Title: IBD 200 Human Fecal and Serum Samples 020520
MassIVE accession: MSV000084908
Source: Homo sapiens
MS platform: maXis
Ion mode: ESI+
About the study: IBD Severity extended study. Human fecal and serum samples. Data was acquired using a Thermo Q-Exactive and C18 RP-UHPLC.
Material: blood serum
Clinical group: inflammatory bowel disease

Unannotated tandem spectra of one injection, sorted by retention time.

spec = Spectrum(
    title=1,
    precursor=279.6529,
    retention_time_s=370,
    mz=[184.0722,124.9995,240.0985,181.0244,162.9444,86.0964,104.1059,180.9570,112.9903,166.0621,192.9572,185.0752,136.9305,241.1037,110.9748,118.9196,81.0693,210.9655,147.0430,228.9759,95.0866,176.8910,121.1020,208.0049,139.0318,131.0043],
    intensity=[100,80,41,33,32,26,22,22,17,17,16,12,10,9,7,7,6,5,5,5,4,4,3,3,3,3]
)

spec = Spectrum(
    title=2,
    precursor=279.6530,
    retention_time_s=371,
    mz=[184.0732,124.9998,104.1074,86.0963,240.0988,112.9904,162.9463,166.0628,181.0236,192.9568,136.9304,180.9570,110.9753,118.9207,131.0026,198.9676,239.0911,154.9429,222.0199,71.0728,172.9557,132.0062,95.0839,185.0755,241.1060,105.0003,139.0287,81.0708,105.1135,103.9799,126.0074,240.0258,149.0343,109.1005,224.1077,84.9588],
    intensity=[100,68,37,35,33,31,25,19,18,15,12,12,11,10,10,9,9,8,8,7,6,6,6,6,6,5,5,5,5,4,4,4,4,4,4,4]
)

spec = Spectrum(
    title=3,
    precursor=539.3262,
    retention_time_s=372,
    mz=[184.0724,483.2487,146.9814,337.2710,104.1060,484.2583,86.0962],
    intensity=[100,29,16,8,5,3,3]
)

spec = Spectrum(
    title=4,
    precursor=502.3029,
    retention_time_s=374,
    mz=[457.2328,361.2750,337.2727,95.0837,458.2404,203.1797,362.2715,135.0784,194.9993,109.1008,171.1035,439.2176,315.2181,257.1721,120.9654,98.9846,121.1006,145.9975,133.1003,269.2238,485.3107,119.0840,110.1031,94.0636,125.0946,459.2371,79.0546,213.1673,147.1169,330.2831,85.0639,177.1660,258.1787,91.0522,185.1403,117.0690],
    intensity=[100,41,24,19,14,11,11,10,10,10,10,10,9,9,8,8,8,8,8,8,7,7,6,6,6,6,6,5,5,5,5,5,5,5,5,5]
)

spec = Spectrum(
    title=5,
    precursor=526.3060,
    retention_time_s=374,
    mz=[481.2317,526.3054,385.2751,386.2797,145.0976,195.0016,131.0847,91.0539,125.0008,95.0845,104.1059,157.1028,105.0696,354.2690,184.0728,143.0841,482.2327,524.2907,361.2790,92.0550,173.0189,81.0703,121.0969,120.9651,324.8930,107.0820,176.9890,187.1504,467.2553,463.2242,183.0975,387.2878,401.2682,435.7000,199.1412,93.0725],
    intensity=[100,82,62,38,30,27,27,25,20,19,18,18,16,16,16,14,14,14,13,13,12,12,12,12,12,11,11,11,11,11,11,11,11,10,10,10]
)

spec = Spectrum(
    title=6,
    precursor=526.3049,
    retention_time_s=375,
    mz=[184.0720,481.2304,526.3068,385.2788,185.0771,104.1071,117.0690,297.1661,523.3520,186.0773,354.2781,119.0863,131.0857,187.0824,337.1976,482.2340,386.2728,463.2214,107.0844,483.2412,79.0539,105.0676,173.0192,98.9857,91.0543,106.1119,520.3381,159.1168,95.0843,129.0702,185.1345,169.0952,506.3459,133.1017,181.0990,251.1263],
    intensity=[100,97,89,85,67,60,46,43,40,35,33,32,31,28,27,27,25,24,24,22,21,21,20,20,19,19,19,18,18,17,16,15,15,14,14,14]
)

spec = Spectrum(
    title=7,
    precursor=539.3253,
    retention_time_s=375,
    mz=[483.2487,104.1067,484.2498,502.3284,510.2762,337.2742,146.9822,86.0966,509.7747,105.1091,184.0727],
    intensity=[100,70,14,9,5,5,5,5,4,3,3]
)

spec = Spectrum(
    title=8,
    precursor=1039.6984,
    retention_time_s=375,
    mz=[520.3401,521.3438,542.3215,104.1064,184.0723,623.4407,522.3502,543.3257],
    intensity=[100,30,14,10,6,5,4,3]
)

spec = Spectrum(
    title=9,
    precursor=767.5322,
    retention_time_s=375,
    mz=[104.1061,520.3452,558.2901,542.3223,184.0736,539.8223,521.3325,502.2582,539.3109,262.0909,609.1149],
    intensity=[100,37,34,33,21,19,13,12,12,11,11]
)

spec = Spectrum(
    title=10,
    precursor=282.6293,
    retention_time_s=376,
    mz=[184.0731,104.1068,112.9913,162.9467,124.9993,136.9309,139.0329,86.0956,118.9208,180.9542,185.0751,240.0994,131.0015,192.9584,154.9403,158.0377,246.0476,210.9699,130.0253,198.9691,166.0623,222.9920,228.9776,121.0185,105.1086,166.9431,163.0161,271.1392,149.0135,226.0176,148.0357,252.1375,95.0853,163.9513,138.9354,202.9570],
    intensity=[100,88,68,45,39,38,33,32,30,28,25,23,22,21,21,15,15,14,13,12,12,12,11,11,11,10,10,9,8,8,8,8,8,8,8,8]
)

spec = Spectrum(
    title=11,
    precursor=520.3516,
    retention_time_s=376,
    mz=[184.0727,104.1066,86.0962,124.9992,185.0761,502.3291],
    intensity=[100,33,8,8,6,4]
)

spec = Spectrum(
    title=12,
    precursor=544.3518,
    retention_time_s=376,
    mz=[184.0727,104.1066,483.2478,86.0961,484.2522,146.9808,124.9993,185.0760,337.2741,542.3234],
    intensity=[100,47,33,9,8,8,6,6,4,3]
)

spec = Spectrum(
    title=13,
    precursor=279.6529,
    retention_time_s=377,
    mz=[184.0728,112.9905,104.1065,162.9455,136.9298,124.9998,180.9583,131.0003,192.9569,86.0954,210.9668,198.9674,118.9204,240.0987,166.0623,81.0689,163.0151,154.9411,139.0304,95.0858,224.1029,228.9797,240.0284,185.0766,181.0262,258.0414,105.1090,67.0548,109.1005,208.0036,135.9218,130.0273,69.0688,254.9904,236.9792,222.0175],
    intensity=[100,54,45,29,23,22,21,19,16,15,12,11,11,9,9,8,7,6,6,6,6,5,5,5,5,5,4,4,4,3,3,3,3,3,3,3]
)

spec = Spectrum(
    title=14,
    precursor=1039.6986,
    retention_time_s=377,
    mz=[520.3398,521.3455,104.1063,542.3208,522.3492],
    intensity=[100,21,13,7,4]
)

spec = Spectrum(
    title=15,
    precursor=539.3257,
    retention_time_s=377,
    mz=[483.2490,104.1064,184.0736,484.2519,502.3303,509.7767,105.1110,526.3295,86.0968],
    intensity=[100,77,32,15,9,6,5,4,4]
)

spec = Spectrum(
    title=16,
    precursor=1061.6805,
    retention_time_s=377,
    mz=[542.3223,520.3408,544.3394,104.1056,543.3224,521.3454,545.3423,483.2514,623.4378,647.4413,546.3453],
    intensity=[100,66,64,32,26,18,17,6,6,3,3]
)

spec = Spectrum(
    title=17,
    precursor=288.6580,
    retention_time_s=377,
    mz=[184.0728,104.1064,112.9903,86.0969,180.9545,162.9469,256.0033,192.9570,118.9199,210.9653,124.9975,272.9934,136.9291,198.9679,237.9925,185.0741,131.0027,154.9416,95.0848,91.0546,283.1340,131.0874,228.9811,252.9545,240.0997,166.0610,249.1857,105.0689,181.0205,81.0681,139.0284,149.0095,250.1821,253.1029,84.9589,274.9975],
    intensity=[100,42,38,29,27,22,17,16,15,14,13,11,10,10,10,10,9,9,8,8,8,7,7,7,7,6,6,6,6,6,6,5,5,5,5,5]
)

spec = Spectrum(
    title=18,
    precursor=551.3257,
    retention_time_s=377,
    mz=[104.1064,521.7718,507.2505,483.2479,502.3289,105.1098,526.3256,542.3267,86.0951,184.0744,527.3287,522.2789,520.3412,337.2743,526.2681,240.1001,523.2131,522.7861,337.2072,479.1879,544.3454],
    intensity=[100,11,9,9,8,7,7,7,6,6,5,5,4,4,4,4,4,3,3,3,3]
)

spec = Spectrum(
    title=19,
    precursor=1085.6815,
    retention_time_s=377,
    mz=[542.3242,104.1063,566.3235,544.3418,520.3386,568.3395,543.3273,567.3309,545.3459,569.3450,521.3376,546.3405,507.2484,483.2661,288.1547,623.4437,271.1773,184.0689,1063.6750,590.3205,647.4498,531.2458,534.3569,522.3474,648.4460],
    intensity=[100,76,76,71,45,38,29,28,23,13,9,9,9,9,8,6,6,6,5,5,4,4,3,3,3]
)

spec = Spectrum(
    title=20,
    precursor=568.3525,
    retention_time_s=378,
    mz=[184.0726,104.1067,507.2466,508.2507,86.0956,185.0764,146.9810,550.3325,124.9986,105.1106],
    intensity=[100,46,34,8,7,7,5,4,4,3]
)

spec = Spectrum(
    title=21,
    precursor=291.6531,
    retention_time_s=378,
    mz=[184.0725,104.1062,112.9898,162.9470,124.9984,136.9300,180.9539,86.0964,210.9692,192.9559,240.0992,198.9681,118.9216,181.0266,228.9801,154.9385,91.0530,93.0719,240.0349,105.1097,119.0848,130.9995,166.0634,81.0689,167.0462,208.0031,67.0546,236.9812,216.9775,226.0132,137.0051,249.1815,56.9653,222.0192,107.0785,185.0746],
    intensity=[100,44,40,34,20,19,17,16,15,15,14,10,9,9,9,8,7,7,7,6,6,5,5,5,5,5,5,5,4,4,4,4,4,4,3,3]
)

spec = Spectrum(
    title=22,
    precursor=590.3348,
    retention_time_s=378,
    mz=[531.2494,104.1071,532.2513,146.9806,385.2748,86.0959,184.0742,556.8401,473.1985,487.2228,343.2054,507.2391,203.1629,160.1058,133.1035,461.2784],
    intensity=[100,52,28,18,9,8,4,4,4,4,4,3,3,3,3,3]
)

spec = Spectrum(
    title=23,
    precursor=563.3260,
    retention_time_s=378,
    mz=[507.2497,104.1066,184.0732,508.2500,86.0965,550.3139,509.2601,146.9818,461.2123],
    intensity=[100,66,23,12,7,5,4,4,3]
)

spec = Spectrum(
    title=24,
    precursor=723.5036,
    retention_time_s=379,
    mz=[104.1076,184.0704],
    intensity=[100,43]
)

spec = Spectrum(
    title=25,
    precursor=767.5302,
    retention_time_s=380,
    mz=[184.0713,616.9684],
    intensity=[100,30]
)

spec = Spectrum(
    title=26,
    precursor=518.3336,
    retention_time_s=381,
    mz=[146.9810,313.2732,459.2472,184.0730,104.1065,314.2749,460.2487,86.0954,257.2477,240.0953,95.0843,124.9992,315.2814,258.2508,185.0771],
    intensity=[100,94,55,51,28,23,12,10,8,7,6,5,4,4,3]
)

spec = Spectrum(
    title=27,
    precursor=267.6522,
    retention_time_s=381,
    mz=[184.0731,124.9983,240.0990,104.1063,86.0959,112.9917,166.0616,162.9454,118.9196,136.9306,181.0242,98.9832,180.9572,154.9403,210.9668,240.0307,139.0320,241.1079,135.9236,121.0224,216.9740,130.9999,86.9734,62.9802,192.9525,178.9397,185.0730,190.9615,138.9248,224.1062,222.0182,225.1153,71.9513],
    intensity=[100,80,59,56,31,29,27,26,23,22,19,16,10,10,10,10,9,8,7,7,6,6,6,5,5,5,5,5,5,5,5,5,4]
)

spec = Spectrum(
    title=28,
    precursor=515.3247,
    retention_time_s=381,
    mz=[459.2477,313.2727,146.9808,104.1066,460.2518,240.0981,314.2770,184.0730,86.0965,512.3255,359.1796,485.7795,512.8321],
    intensity=[100,53,47,17,17,9,8,6,6,5,5,4,4]
)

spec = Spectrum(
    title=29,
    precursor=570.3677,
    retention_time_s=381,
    mz=[184.0728,104.1060,185.0749,86.0964,478.2655],
    intensity=[100,21,12,10,6]
)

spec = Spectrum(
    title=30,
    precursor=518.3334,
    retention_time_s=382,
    mz=[146.9810,313.2734,184.0733,459.2481,104.1064,314.2761,86.0967,460.2509,124.9997,257.2470,95.0840],
    intensity=[100,73,66,47,26,18,16,9,6,4,4]
)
